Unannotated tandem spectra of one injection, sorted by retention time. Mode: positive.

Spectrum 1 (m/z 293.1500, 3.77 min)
msms = [(176.1073, 4.6), (202.1229, 7.6), (204.1388, 13.3), (206.1051, 57.0), (220.1210, 3.9), (230.1176, 3.4), (247.1438, 8.1), (248.1282, 15.8), (249.1601, 6.9), (261.1237, 28.0), (275.1037, 3.9), (275.1384, 15.4), (276.1229, 8.8), (293.1503, 100.0)]

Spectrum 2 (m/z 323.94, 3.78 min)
msms = [(197.9679, 18.2), (199.9658, 17.5), (206.0820, 2.7), (238.1075, 2.7), (246.1126, 2.3), (278.8841, 100.0), (292.1156, 3.4), (306.0987, 2.3), (306.1343, 6.2), (307.1272, 2.4), (323.9421, 77.5)]

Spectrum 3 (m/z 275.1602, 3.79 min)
msms = [(84.0446, 24.1), (86.0967, 100.0), (130.0502, 10.4), (146.1178, 83.8), (161.1327, 7.2), (169.0862, 4.4), (198.1132, 6.6), (202.0867, 6.3), (212.1277, 6.7), (214.1230, 11.4), (215.1076, 5.0), (257.1290, 21.6), (258.1120, 18.2), (258.1344, 12.6)]

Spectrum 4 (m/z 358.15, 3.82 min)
msms = [(217.0863, 28.9), (231.1025, 30.4), (249.1122, 28.5), (259.0970, 31.3), (259.1333, 24.3), (263.0922, 21.6), (277.1075, 56.8), (287.1278, 23.8), (295.1172, 47.0), (305.1021, 53.0), (305.1385, 43.2), (323.1130, 100.0), (323.1499, 44.8), (341.1239, 74.6)]

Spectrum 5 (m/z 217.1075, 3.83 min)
msms = [(83.0494, 23.2), (97.0651, 10.6), (101.0599, 10.8), (111.0443, 100.0), (115.0756, 27.9), (123.0805, 7.0), (129.0548, 47.6), (139.0756, 5.5), (143.0705, 16.9), (147.0657, 3.7), (157.0865, 4.0), (161.0812, 10.3), (167.0702, 3.9), (217.1074, 29.3)]

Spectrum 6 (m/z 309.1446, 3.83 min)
msms = [(120.0813, 17.3), (147.1172, 10.5), (149.0235, 13.7), (177.1035, 14.9), (218.1182, 35.7), (245.1279, 20.6), (246.1129, 52.5), (263.1413, 11.8), (274.1079, 18.6), (277.1183, 24.2), (291.1331, 30.9), (291.1718, 20.4), (292.1173, 54.1), (309.1448, 100.0)]

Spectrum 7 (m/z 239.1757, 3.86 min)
msms = [(95.0606, 13.5), (96.0682, 1.4), (105.0700, 1.1), (109.0763, 1.5), (119.0857, 1.2), (133.1015, 1.1), (161.0965, 1.5), (165.1390, 3.0), (175.0758, 1.1), (179.0699, 1.7), (193.0853, 1.2), (221.1191, 1.4), (221.1654, 42.7), (239.1759, 100.0)]

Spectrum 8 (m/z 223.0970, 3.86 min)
msms = [(93.0701, 21.6), (115.0545, 30.8), (117.0701, 100.0), (121.0651, 34.3), (135.0807, 36.6), (144.0573, 26.8), (145.0651, 90.5), (149.0600, 21.3), (163.0757, 60.3), (173.0601, 49.7), (177.0913, 75.0), (191.0706, 48.8), (205.0860, 56.2), (223.0964, 84.1)]

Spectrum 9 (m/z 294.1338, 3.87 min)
msms = [(120.0811, 2.5), (160.0758, 5.0), (174.0916, 6.0), (188.0710, 6.0), (189.0784, 4.1), (202.0865, 10.4), (216.1022, 3.0), (230.0816, 4.5), (234.1128, 7.6), (248.1282, 3.1), (262.1077, 100.0), (276.1234, 11.2), (276.1595, 2.8), (294.1339, 54.1)]

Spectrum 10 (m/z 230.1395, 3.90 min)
msms = [(81.0703, 80.1), (83.0859, 46.7), (88.0396, 24.8), (109.0652, 50.5), (111.0808, 27.4), (137.0601, 21.7), (141.0914, 100.0), (143.1071, 32.9), (155.0707, 77.9), (170.1181, 27.9), (180.1024, 35.4), (198.1130, 36.6), (212.1281, 17.9), (230.1393, 58.1)]

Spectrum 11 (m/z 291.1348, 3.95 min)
msms = [(124.0760, 37.5), (136.0761, 4.7), (200.1077, 5.4), (217.0995, 4.7), (228.1028, 6.8), (230.1208, 5.2), (245.1292, 94.5), (246.1130, 11.3), (247.1449, 6.4), (259.1086, 4.3), (259.1440, 3.8), (273.1242, 36.7), (274.1078, 16.2), (291.1345, 100.0)]

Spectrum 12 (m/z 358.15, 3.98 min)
msms = [(89.0600, 61.0), (103.0756, 75.1), (133.0863, 44.3), (182.1181, 98.0), (214.1443, 41.8), (277.1078, 58.5), (295.1178, 57.9), (305.1024, 46.7), (305.1387, 42.1), (309.1815, 47.3), (323.1132, 100.0), (323.1500, 52.0), (341.1236, 63.5), (341.2124, 39.5)]

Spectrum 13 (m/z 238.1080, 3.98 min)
msms = [(93.0702, 3.9), (121.0651, 100.0), (126.0223, 6.0), (136.0760, 4.5), (164.0710, 34.2), (178.0865, 3.2), (206.0817, 2.4), (224.0925, 2.4), (238.1078, 14.5)]

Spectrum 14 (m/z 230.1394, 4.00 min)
msms = [(81.0702, 11.6), (93.0701, 3.9), (98.0602, 3.4), (109.0650, 31.2), (112.0395, 7.6), (136.0760, 3.1), (137.0600, 78.7), (152.1073, 6.2), (170.1179, 5.6), (180.1023, 34.2), (198.1129, 100.0), (212.1285, 6.0), (213.1126, 4.1), (230.1385, 13.8)]

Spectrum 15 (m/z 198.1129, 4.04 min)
msms = [(81.0703, 5.9), (98.0604, 4.5), (109.0651, 12.5), (112.0396, 10.3), (136.0760, 5.2), (137.0601, 24.9), (138.0553, 4.3), (138.0917, 8.0), (139.0759, 4.3), (152.1072, 14.5), (153.0911, 3.8), (170.1180, 5.8), (180.1018, 36.4), (198.1130, 100.0)]

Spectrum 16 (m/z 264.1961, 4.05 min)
msms = [(93.0702, 1.2), (98.0967, 9.2), (107.0858, 8.5), (121.1015, 28.4), (123.1171, 4.9), (124.1124, 13.7), (149.0966, 8.2), (167.1071, 7.3), (220.2068, 4.1), (232.0608, 2.4), (232.1446, 1.1), (246.1123, 1.5), (246.1868, 1.2), (264.1964, 100.0)]

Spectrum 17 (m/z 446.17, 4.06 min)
msms = [(319.1187, 51.0), (333.0974, 53.5), (333.1352, 47.1), (347.1129, 66.0), (347.1506, 50.5), (351.1077, 72.4), (365.1237, 100.0), (375.1481, 50.2), (379.0999, 48.0), (383.1347, 59.2), (393.1129, 71.6), (393.1639, 53.8), (411.1246, 95.6), (414.1689, 68.1)]

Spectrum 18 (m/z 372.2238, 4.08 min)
msms = [(87.0444, 2.7), (89.0600, 29.5), (117.0549, 100.0), (133.0863, 23.7), (161.0814, 10.5), (177.1127, 6.2), (337.1323, 2.4), (355.1974, 11.2), (372.2221, 4.1)]

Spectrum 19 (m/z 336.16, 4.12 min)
msms = [(91.0544, 4.3), (95.0493, 2.2), (107.0494, 100.0), (119.0495, 27.8), (136.0758, 3.2), (213.0917, 79.5), (230.1181, 9.8), (318.1374, 3.1)]

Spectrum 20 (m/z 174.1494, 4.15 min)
msms = [(81.0703, 5.8), (83.0860, 6.7), (93.0702, 4.0), (95.0857, 3.1), (97.0651, 3.8), (97.1015, 16.9), (100.1124, 100.0), (121.1015, 8.5), (125.0964, 8.6), (139.1121, 11.4), (156.1387, 2.8), (156.1752, 3.0), (157.1226, 2.9), (174.1497, 12.4)]

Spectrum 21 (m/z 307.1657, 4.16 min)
msms = [(157.1015, 1.5), (173.0965, 1.6), (191.0825, 1.9), (215.1050, 1.5), (229.1350, 8.3), (247.1068, 1.6), (257.1288, 3.2), (261.1609, 7.8), (274.1311, 1.9), (275.1043, 2.7), (275.1398, 12.5), (289.1202, 3.2), (289.1550, 73.4), (307.1657, 100.0)]

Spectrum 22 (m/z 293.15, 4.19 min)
msms = [(112.0760, 4.0), (124.0761, 5.4), (136.0760, 10.1), (145.1014, 2.9), (173.1089, 5.3), (187.1126, 3.7), (229.1214, 2.9), (233.1322, 4.5), (248.1289, 4.9), (261.1240, 100.0), (275.1384, 10.7), (275.1755, 4.7), (276.1227, 7.4), (293.1499, 52.5)]

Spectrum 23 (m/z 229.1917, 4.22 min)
msms = [(86.0604, 4.8), (100.1124, 83.5), (109.0652, 3.2), (117.1389, 4.1), (123.0809, 2.9), (137.0603, 3.1), (151.0759, 4.7), (156.1388, 52.0), (169.0864, 5.5), (173.1654, 100.0), (179.0707, 3.3), (211.1811, 6.4), (212.1286, 3.9), (229.1918, 43.0)]

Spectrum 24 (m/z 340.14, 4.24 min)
msms = [(162.0917, 20.8), (166.1232, 17.4), (206.0818, 31.9), (248.0923, 76.0), (262.1083, 9.6), (266.1030, 100.0), (276.1251, 8.4), (280.1174, 16.0), (290.1032, 13.5), (308.1124, 27.6), (322.1299, 17.6), (322.1668, 8.7), (323.1532, 11.7), (340.1407, 37.9)]

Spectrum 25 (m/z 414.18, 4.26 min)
msms = [(273.1130, 27.2), (287.1286, 26.8), (301.1075, 31.1), (315.1233, 42.5), (319.1186, 30.6), (333.1340, 61.0), (343.1190, 22.4), (351.1451, 36.1), (361.1289, 62.5), (361.1668, 25.3), (365.1266, 24.5), (379.1012, 24.9), (379.1401, 100.0), (397.1511, 51.0)]

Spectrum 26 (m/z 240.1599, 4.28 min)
msms = [(94.0654, 18.0), (96.0810, 24.1), (105.0701, 10.6), (126.0918, 16.7), (145.1015, 22.6), (152.1074, 13.6), (159.1173, 13.9), (176.1435, 12.0), (180.1014, 10.2), (204.1389, 100.0), (208.0796, 14.7), (222.1148, 21.1), (222.1494, 98.3), (240.1604, 24.0)]

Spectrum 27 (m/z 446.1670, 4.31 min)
msms = [(245.1155, 56.5), (319.1188, 58.1), (333.0975, 72.0), (333.1341, 58.1), (347.1129, 58.6), (347.1501, 59.0), (365.1237, 89.6), (365.1620, 52.4), (375.1468, 51.6), (379.0985, 49.5), (383.1332, 51.9), (393.1170, 79.8), (393.1566, 95.1), (411.1226, 100.0)]

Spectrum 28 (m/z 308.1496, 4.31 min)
msms = [(188.1071, 2.1), (202.1229, 3.1), (230.1181, 28.8), (258.1127, 5.8), (262.1442, 10.8), (276.1231, 13.4), (290.1390, 100.0), (308.1495, 67.8)]

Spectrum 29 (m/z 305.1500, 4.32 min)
msms = [(132.0812, 2.2), (142.0502, 2.6), (144.0812, 100.0), (174.0766, 6.2), (207.1862, 34.7), (305.1502, 17.5)]

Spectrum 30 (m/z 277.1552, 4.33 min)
msms = [(120.0811, 35.1), (121.0650, 2.4), (130.0866, 89.7), (147.1171, 7.2), (161.0965, 4.3), (161.1329, 6.3), (162.1281, 3.5), (176.1439, 6.8), (189.1278, 4.2), (190.1232, 21.8), (204.1389, 24.2), (232.1339, 79.4), (245.1298, 2.4), (277.1553, 100.0)]

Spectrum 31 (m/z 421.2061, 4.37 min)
msms = [(83.0493, 33.2), (95.0494, 34.2), (109.0650, 41.4), (121.0654, 41.0), (123.0810, 37.5), (141.0915, 33.0), (163.0757, 32.7), (269.1184, 33.3), (357.1348, 50.8), (385.1717, 40.1), (389.1299, 65.0), (389.1807, 36.8), (403.1407, 100.0), (403.1957, 43.3)]

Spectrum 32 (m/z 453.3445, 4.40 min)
msms = [(96.0811, 11.5), (113.1077, 6.6), (114.0917, 28.1), (208.1812, 2.1), (209.1655, 32.3), (226.1922, 9.6), (227.1764, 5.1), (228.1602, 9.2), (321.2654, 1.9), (322.2497, 36.2), (339.2762, 3.5), (340.2609, 5.4), (435.3343, 69.1), (453.3448, 100.0)]

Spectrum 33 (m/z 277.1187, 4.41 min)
msms = [(87.0444, 24.9), (120.0811, 38.0), (124.0762, 6.2), (130.0662, 6.7), (130.0866, 100.0), (157.0765, 50.0), (158.0608, 6.7), (158.0970, 9.0), (175.0875, 16.0), (217.0993, 22.9), (235.1095, 7.3), (259.1078, 14.8), (259.1432, 8.0), (277.1165, 9.8)]

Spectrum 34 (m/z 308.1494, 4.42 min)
msms = [(77.0060, 12.0), (94.0324, 11.1), (202.1228, 4.0), (230.1181, 24.2), (248.1284, 4.2), (258.1095, 4.3), (262.1443, 9.4), (276.0883, 4.2), (276.1229, 30.5), (290.1051, 5.5), (290.1391, 85.4), (290.1741, 4.0), (291.1323, 3.7), (308.1494, 100.0)]

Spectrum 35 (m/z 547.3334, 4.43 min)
msms = [(87.0443, 11.5), (89.0600, 100.0), (131.0707, 3.1), (133.0863, 61.2), (177.1126, 14.6)]

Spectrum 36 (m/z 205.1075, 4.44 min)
msms = [(87.0443, 100.0), (101.0599, 99.8), (105.0548, 5.0), (119.0705, 52.6)]

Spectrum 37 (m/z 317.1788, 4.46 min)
msms = [(81.0702, 11.1), (93.0702, 10.0), (95.0495, 4.9), (95.0858, 9.2), (107.0859, 9.3), (121.0652, 8.9), (121.1013, 6.5), (123.1170, 6.1), (135.0808, 5.8), (163.0758, 7.2), (173.1328, 7.7), (181.0865, 6.6), (219.1865, 5.7), (317.1810, 100.0)]

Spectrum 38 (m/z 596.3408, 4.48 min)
msms = [(84.0814, 2.8), (86.0969, 3.5), (102.0916, 100.0), (112.0764, 3.2), (199.1447, 2.1), (201.1602, 14.3), (229.1553, 7.4), (468.2751, 3.8), (486.2845, 3.4), (504.2934, 15.8), (596.3427, 31.8)]

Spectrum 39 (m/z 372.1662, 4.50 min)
msms = [(89.0600, 58.7), (117.0913, 48.5), (133.0863, 37.3), (259.0966, 28.0), (273.1126, 31.8), (277.1078, 37.0), (291.1233, 53.2), (309.1338, 50.1), (319.1181, 60.5), (319.1547, 35.4), (337.1287, 100.0), (337.1658, 27.0), (355.1399, 60.7), (355.2329, 26.8)]

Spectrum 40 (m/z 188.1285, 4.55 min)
msms = [(83.0859, 60.8), (86.0967, 5.7), (93.0701, 6.1), (95.0857, 5.3), (110.0967, 7.2), (111.0807, 66.9), (121.0651, 4.6), (128.1073, 33.7), (138.0917, 16.3), (139.0757, 99.9), (143.1070, 6.8), (156.1024, 100.0), (157.0863, 23.0), (174.1130, 46.3)]

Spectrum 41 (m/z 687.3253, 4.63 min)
msms = [(243.1136, 12.0), (244.1211, 31.5), (245.1294, 14.3), (275.1394, 26.8), (289.1547, 8.9), (291.1347, 16.0), (292.1419, 9.1), (293.1500, 26.9), (327.1346, 100.0), (345.1456, 28.4), (472.2086, 9.9), (619.2774, 9.3), (637.2888, 37.4), (655.2993, 51.6)]

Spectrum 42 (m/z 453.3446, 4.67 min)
msms = [(83.0858, 1.8), (100.1123, 24.0), (111.0446, 2.0), (128.0708, 2.7), (139.0868, 3.4), (182.1544, 7.4), (209.1654, 27.3), (210.1494, 22.2), (226.1920, 10.0), (228.1598, 2.2), (326.2809, 5.1), (336.2289, 9.0), (435.3340, 32.8), (453.3447, 100.0)]

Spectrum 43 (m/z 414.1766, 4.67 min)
msms = [(273.1131, 34.4), (287.1282, 39.1), (301.1077, 38.5), (315.1230, 41.4), (319.1187, 35.7), (333.1339, 59.0), (347.1136, 28.0), (351.1452, 55.8), (361.1290, 70.9), (361.1665, 34.6), (365.1218, 27.2), (379.1399, 100.0), (379.1779, 38.1), (397.1487, 56.2)]

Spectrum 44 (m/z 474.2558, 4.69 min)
msms = [(87.0444, 5.7), (89.0600, 8.0), (103.0392, 51.6), (103.0756, 7.1), (117.0549, 100.0), (127.0757, 8.7), (131.0705, 2.6), (133.0862, 7.1), (147.0655, 5.7), (147.1018, 3.5), (157.0864, 3.1), (161.0813, 13.1), (235.1178, 2.4), (474.2564, 2.9)]

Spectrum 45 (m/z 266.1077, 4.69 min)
msms = [(134.0463, 3.1), (165.0233, 2.1), (182.0499, 100.0), (194.0498, 2.3), (231.0704, 7.3), (248.0969, 15.4), (266.1073, 61.7)]

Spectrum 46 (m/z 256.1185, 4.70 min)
msms = [(79.0545, 2.2), (81.0702, 3.3), (93.0701, 3.8), (95.0858, 3.1), (107.0859, 2.5), (122.0603, 3.3), (136.0759, 5.8), (164.0708, 10.7), (168.1019, 2.4), (192.0659, 36.0), (196.0972, 21.3), (224.0924, 100.0), (238.1440, 6.1), (256.1187, 6.8)]

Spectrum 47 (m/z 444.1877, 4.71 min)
msms = [(99.0443, 100.0), (117.0549, 47.1), (285.1125, 27.6), (303.1233, 29.8), (317.1392, 27.0), (331.1179, 36.3), (345.1344, 36.3), (349.1291, 35.7), (363.1449, 42.6), (377.1242, 34.4), (381.1578, 26.0), (391.1383, 56.4), (395.1348, 27.7), (409.1505, 73.4)]

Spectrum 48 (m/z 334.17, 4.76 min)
msms = [(186.0913, 3.1), (193.0860, 2.5), (200.1071, 2.7), (221.0818, 2.7), (228.1025, 41.5), (239.0916, 3.7), (253.1067, 2.5), (260.1284, 11.1), (267.0872, 2.9), (274.1447, 2.9), (285.0970, 2.5), (299.1127, 3.5), (302.1391, 100.0), (334.1658, 85.3)]

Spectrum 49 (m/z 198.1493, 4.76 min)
msms = [(85.0651, 5.3), (88.1124, 10.2), (110.0605, 2.9), (115.0757, 6.3), (124.0761, 6.0), (138.0552, 4.3), (138.0917, 43.7), (152.1068, 3.1), (152.1437, 5.7), (166.0867, 20.0), (170.1544, 100.0), (180.1130, 3.1), (180.1386, 7.1), (198.1494, 32.3)]

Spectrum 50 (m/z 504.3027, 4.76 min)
msms = [(87.0443, 4.1), (89.0600, 36.0), (117.0549, 100.0), (133.0863, 24.4), (161.0813, 11.6), (177.1126, 7.3), (487.2758, 3.5)]

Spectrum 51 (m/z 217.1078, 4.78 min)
msms = [(79.0546, 10.1), (83.0495, 19.6), (85.0400, 19.2), (101.0599, 17.6), (107.0494, 14.2), (111.0444, 61.5), (114.1281, 11.1), (129.0550, 17.8), (135.0446, 9.2), (142.1230, 22.2), (155.0707, 100.0), (173.0814, 84.2), (199.0968, 10.8), (217.1075, 64.8)]

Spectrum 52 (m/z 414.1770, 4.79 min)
msms = [(273.1128, 36.2), (287.1284, 32.3), (301.1073, 43.6), (315.1230, 39.6), (319.1186, 37.9), (333.1340, 68.0), (347.1132, 34.9), (351.1452, 49.1), (361.1286, 70.7), (361.1664, 39.6), (365.1246, 32.5), (379.1398, 100.0), (379.1778, 31.6), (397.1493, 59.0)]

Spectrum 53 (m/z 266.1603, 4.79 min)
msms = [(83.0495, 10.2), (111.0444, 83.8), (115.0757, 47.1), (129.0550, 24.0), (143.0707, 61.4), (155.0707, 31.2), (161.0813, 63.4), (173.0814, 33.1), (187.0970, 57.4), (188.1073, 12.5), (202.1228, 8.6), (217.1078, 100.0), (248.1281, 17.4), (249.1349, 15.4)]

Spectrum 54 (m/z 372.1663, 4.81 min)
msms = [(231.1025, 32.4), (245.1182, 23.3), (259.0971, 28.7), (273.1131, 29.2), (277.1080, 42.8), (291.1234, 49.2), (305.1024, 30.7), (309.1337, 49.9), (319.1179, 51.7), (319.1548, 34.1), (323.1138, 30.3), (337.1288, 100.0), (337.1659, 44.7), (355.1399, 58.8)]

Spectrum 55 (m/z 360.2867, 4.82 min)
msms = [(89.0600, 15.4), (102.0916, 6.3), (133.0863, 6.6), (152.1437, 20.2), (178.1232, 9.1), (195.1496, 26.9), (196.1336, 12.9), (213.1602, 53.6), (265.1073, 4.7), (279.1229, 5.5), (279.2071, 15.2), (297.2175, 100.0), (315.2284, 54.0), (325.1283, 9.1)]

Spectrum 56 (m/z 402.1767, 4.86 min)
msms = [(215.1074, 32.9), (243.1020, 32.7), (261.1130, 39.6), (289.1077, 49.8), (303.1230, 44.0), (307.1181, 62.1), (321.1339, 62.4), (335.1133, 46.6), (339.1447, 48.2), (349.1289, 72.7), (349.1662, 32.3), (353.1247, 41.5), (367.1395, 100.0), (385.1489, 39.8)]

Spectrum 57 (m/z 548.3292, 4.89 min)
msms = [(87.0444, 8.5), (89.0600, 51.3), (117.0549, 100.0), (131.0706, 2.6), (133.0862, 32.8), (161.0814, 9.4), (177.1126, 8.1)]

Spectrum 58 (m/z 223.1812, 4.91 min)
msms = [(95.0607, 35.2), (107.0859, 5.8), (117.0702, 6.8), (119.0859, 6.3), (121.0652, 6.0), (121.0763, 24.9), (135.0811, 7.0), (149.0239, 6.1), (163.0758, 10.4), (163.1122, 10.9), (177.0915, 9.8), (205.1214, 8.8), (205.1706, 55.9), (223.1813, 100.0)]

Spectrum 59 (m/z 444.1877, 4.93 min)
msms = [(285.1127, 33.7), (303.1231, 43.8), (313.1074, 31.6), (317.1393, 33.6), (331.1180, 55.9), (345.1342, 47.8), (349.1295, 58.9), (363.1449, 65.7), (377.1244, 45.8), (381.1574, 36.5), (391.1375, 76.0), (395.1346, 39.3), (409.1488, 100.0), (427.1627, 45.1)]

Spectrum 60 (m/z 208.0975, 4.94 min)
msms = [(105.0702, 47.0), (130.0654, 4.0), (148.0760, 100.0), (190.0866, 3.2), (208.0973, 16.5)]

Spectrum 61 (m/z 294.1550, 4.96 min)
msms = [(87.0443, 100.0), (105.0548, 38.5), (155.0706, 34.7), (173.0812, 36.2), (191.0918, 23.9), (259.1180, 5.7), (277.1282, 2.2)]

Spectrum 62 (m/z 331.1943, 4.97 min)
msms = [(81.0703, 14.9), (93.0702, 13.2), (95.0859, 11.6), (107.0858, 11.9), (109.0653, 10.3), (121.0652, 9.4), (128.0710, 16.9), (130.0866, 8.6), (135.0808, 12.3), (162.1279, 9.3), (173.1329, 11.3), (235.0962, 8.2), (299.1383, 12.6), (331.1967, 100.0)]

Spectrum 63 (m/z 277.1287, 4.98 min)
msms = [(87.0444, 100.0), (105.0549, 25.9), (155.0707, 13.2), (173.0814, 9.2), (191.0919, 3.6)]

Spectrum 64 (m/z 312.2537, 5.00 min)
msms = [(109.1016, 2.1), (138.1280, 3.9), (142.1230, 3.3), (168.1388, 18.9), (186.1494, 100.0), (276.2327, 51.0), (277.1076, 2.3), (280.1185, 2.0), (294.1352, 2.3), (294.2432, 48.3), (295.1181, 2.6), (312.2533, 24.0)]

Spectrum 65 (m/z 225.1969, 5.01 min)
msms = [(95.0606, 23.9), (207.1861, 98.5), (225.1969, 100.0)]

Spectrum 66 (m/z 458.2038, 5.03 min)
msms = [(117.0549, 96.3), (299.1284, 59.1), (317.1392, 52.4), (345.1345, 73.1), (359.1505, 59.1), (363.1468, 60.7), (373.1296, 57.0), (377.1183, 52.8), (377.1653, 56.6), (387.1444, 51.2), (391.1432, 61.5), (405.1557, 93.0), (423.1260, 57.3), (423.1731, 100.0)]

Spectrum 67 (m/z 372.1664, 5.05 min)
msms = [(231.1026, 28.3), (245.1184, 25.4), (259.0971, 33.0), (273.1127, 24.8), (277.1075, 38.6), (291.1231, 59.7), (305.1022, 31.6), (309.1338, 48.6), (319.1180, 43.4), (319.1547, 37.4), (323.1134, 31.4), (337.1286, 100.0), (337.1656, 41.5), (355.1393, 57.9)]

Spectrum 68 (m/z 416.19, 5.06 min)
msms = [(257.1180, 39.8), (275.1284, 42.9), (285.1128, 39.6), (289.1080, 38.8), (303.1231, 68.6), (317.1393, 49.1), (321.1342, 61.3), (331.1188, 37.3), (335.1500, 61.2), (349.1293, 62.0), (363.1448, 80.3), (367.1415, 45.1), (381.1173, 44.9), (381.1557, 100.0)]

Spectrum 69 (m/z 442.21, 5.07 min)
msms = [(301.1079, 47.4), (315.1232, 44.1), (329.1391, 60.6), (343.1556, 44.8), (347.1129, 44.1), (361.1287, 66.6), (361.1663, 59.6), (379.1367, 54.5), (389.1147, 51.4), (389.1647, 66.7), (407.1245, 100.0), (407.1722, 82.8), (425.1431, 47.0), (425.1840, 42.3)]

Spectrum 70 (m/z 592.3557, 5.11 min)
msms = [(87.0444, 5.2), (89.0600, 39.8), (117.0549, 100.0), (133.0863, 26.0), (161.0813, 11.1), (177.1127, 7.5), (575.3296, 2.5)]

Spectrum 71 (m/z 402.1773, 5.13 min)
msms = [(261.1129, 6.8), (279.1234, 5.4), (289.1076, 10.4), (307.1180, 9.8), (321.1340, 9.8), (335.1132, 8.7), (339.1447, 8.3), (340.0378, 29.8), (349.1289, 9.8), (349.1662, 6.2), (353.1241, 8.6), (367.1395, 15.5), (385.0594, 100.0), (385.1495, 7.1)]

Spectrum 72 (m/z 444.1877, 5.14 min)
msms = [(89.0600, 65.2), (101.0600, 100.0), (113.0600, 19.2), (133.0863, 43.7), (317.1393, 14.4), (331.1182, 19.0), (345.1339, 16.0), (349.1292, 20.1), (363.1450, 20.6), (377.1223, 17.8), (381.1561, 17.2), (391.1391, 23.8), (395.1330, 16.0), (409.1482, 30.5)]

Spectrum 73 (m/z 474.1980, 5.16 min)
msms = [(89.0600, 92.0), (133.0863, 62.3), (315.1229, 48.5), (329.1024, 48.5), (333.1344, 53.6), (361.1291, 63.3), (375.1454, 51.1), (379.1402, 74.1), (389.1217, 54.7), (393.1573, 49.1), (407.1337, 75.9), (421.1467, 87.7), (425.1462, 48.9), (439.1608, 100.0)]

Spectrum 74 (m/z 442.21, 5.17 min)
msms = [(104.1074, 52.8), (184.0739, 62.4), (329.1395, 59.2), (343.1554, 59.0), (347.1132, 58.1), (347.1506, 47.6), (361.1288, 58.9), (361.1661, 68.8), (375.1484, 44.9), (379.1369, 54.9), (389.1633, 91.2), (407.1338, 100.0), (407.1721, 96.1), (425.1936, 45.3)]

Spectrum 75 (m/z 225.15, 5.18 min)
msms = [(85.0286, 4.8), (95.0605, 24.0), (123.1169, 3.4), (207.1393, 4.6), (207.1859, 100.0)]

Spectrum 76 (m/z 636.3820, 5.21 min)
msms = [(87.0443, 6.6), (89.0600, 39.5), (117.0549, 100.0), (133.0862, 25.1), (161.0813, 10.1), (177.1126, 6.5)]

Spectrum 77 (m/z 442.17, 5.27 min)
msms = [(283.1344, 43.2), (315.1234, 61.6), (329.1395, 62.4), (343.1552, 57.1), (347.1135, 54.1), (347.1503, 43.6), (361.1281, 53.0), (361.1667, 51.4), (379.1354, 53.2), (389.1625, 89.6), (407.1333, 87.3), (407.1720, 100.0), (425.1425, 42.7), (425.1838, 45.7)]

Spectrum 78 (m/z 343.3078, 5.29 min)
msms = [(81.0702, 3.9), (88.0872, 48.9), (95.0858, 3.9), (154.1595, 95.0), (179.1549, 4.2), (196.1813, 25.9), (224.2130, 4.0), (238.2171, 9.5), (241.2394, 11.0), (256.2278, 7.0), (280.2388, 14.6), (298.2490, 11.9), (325.2968, 44.8), (343.3078, 100.0)]

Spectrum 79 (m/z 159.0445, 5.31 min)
msms = [(103.0545, 54.3), (131.0495, 100.0), (159.0445, 56.4)]

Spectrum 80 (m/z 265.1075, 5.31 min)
msms = [(131.0860, 2.4), (143.0496, 3.2), (149.0237, 100.0), (159.0808, 2.9), (159.1173, 2.3), (161.0602, 5.4), (187.1118, 2.5), (189.0551, 4.7), (205.0855, 3.4), (205.1218, 2.5), (207.0657, 29.0), (233.0945, 6.2), (247.0954, 2.7), (265.1076, 24.9)]

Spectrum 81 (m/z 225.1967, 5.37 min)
msms = [(95.0606, 19.5), (151.0394, 2.4), (207.1861, 100.0), (225.1968, 32.3)]

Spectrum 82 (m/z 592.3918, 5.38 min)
msms = [(81.0703, 13.8), (87.0444, 19.6), (89.0600, 100.0), (99.0443, 4.9), (99.0807, 32.4), (107.0706, 4.3), (131.0707, 4.8), (133.0863, 73.3), (143.1071, 17.2), (177.1128, 18.4), (187.1335, 15.1), (239.1492, 4.8), (283.1755, 4.7), (575.3649, 14.9)]

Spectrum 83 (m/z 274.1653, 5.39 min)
msms = [(83.0495, 2.4), (100.0759, 100.0), (111.0443, 11.5), (115.0757, 25.4), (129.0550, 3.0), (132.1023, 6.9), (143.0706, 2.9), (164.1075, 11.0), (166.1231, 3.8), (192.1024, 35.8), (210.1131, 20.3), (214.1443, 7.6), (242.1393, 28.2), (274.1631, 9.4)]

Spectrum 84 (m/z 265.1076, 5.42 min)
msms = [(145.1015, 2.5), (149.0238, 100.0), (159.1174, 2.2), (161.0603, 4.7), (189.0552, 3.5), (191.0277, 4.3), (191.1068, 2.5), (205.0856, 2.9), (205.1222, 2.5), (207.0658, 39.8), (219.1019, 2.3), (219.1375, 2.4), (247.1329, 3.5), (265.1077, 19.5)]

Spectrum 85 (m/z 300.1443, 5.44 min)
msms = [(149.0237, 100.0), (177.0910, 2.4), (205.0865, 3.2), (207.0658, 20.1), (208.0972, 2.5), (236.0923, 3.1), (237.1126, 3.4), (247.1338, 2.7), (251.0918, 3.0), (265.1076, 38.1), (265.1430, 4.9), (268.1187, 4.2), (283.1179, 5.0), (283.1543, 4.0)]

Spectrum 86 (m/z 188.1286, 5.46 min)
msms = [(88.1123, 34.8), (101.0235, 8.4), (114.0915, 64.7), (119.0341, 7.8), (128.1435, 1.8), (156.1023, 33.6), (170.1178, 3.3), (174.1128, 47.1), (188.1284, 100.0)]

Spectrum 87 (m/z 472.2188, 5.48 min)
msms = [(313.1436, 65.5), (331.1545, 72.4), (341.1395, 65.8), (359.1505, 79.9), (377.1203, 77.9), (377.1655, 66.2), (391.1351, 74.9), (391.1839, 75.6), (401.1590, 65.1), (405.1613, 87.7), (419.1748, 100.0), (423.1747, 66.3), (437.1412, 90.7), (437.1931, 89.1)]

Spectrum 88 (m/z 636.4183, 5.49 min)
msms = [(81.0702, 7.6), (87.0443, 15.6), (89.0600, 100.0), (99.0807, 25.2), (131.0706, 5.6), (133.0863, 74.4), (143.1070, 9.8), (177.1126, 21.4), (187.1334, 6.9), (221.1390, 3.7), (239.1494, 5.9), (283.1750, 6.4), (619.3913, 15.3), (636.4255, 3.9)]

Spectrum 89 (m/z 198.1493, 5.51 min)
msms = [(83.0859, 1.3), (109.1015, 3.6), (110.0969, 5.1), (124.0762, 1.4), (136.0221, 2.1), (137.0966, 2.5), (138.0916, 6.2), (152.1438, 18.6), (170.1181, 2.8), (170.1545, 2.4), (179.9942, 2.3), (180.1117, 1.7), (180.1388, 59.3), (198.1493, 100.0)]

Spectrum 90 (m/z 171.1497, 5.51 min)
msms = [(83.0857, 12.8), (89.0711, 78.2), (171.1494, 100.0)]

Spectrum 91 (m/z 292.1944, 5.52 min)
msms = [(81.0702, 28.9), (95.0857, 43.7), (105.0701, 11.6), (119.0858, 23.4), (121.1014, 10.5), (133.1015, 14.7), (135.1171, 14.0), (137.1328, 49.6), (161.1329, 80.4), (179.1435, 68.4), (229.1263, 14.1), (257.1576, 85.9), (275.1680, 100.0), (292.1940, 27.6)]

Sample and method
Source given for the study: environmental samples
Mass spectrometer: Q Exactive
Preparation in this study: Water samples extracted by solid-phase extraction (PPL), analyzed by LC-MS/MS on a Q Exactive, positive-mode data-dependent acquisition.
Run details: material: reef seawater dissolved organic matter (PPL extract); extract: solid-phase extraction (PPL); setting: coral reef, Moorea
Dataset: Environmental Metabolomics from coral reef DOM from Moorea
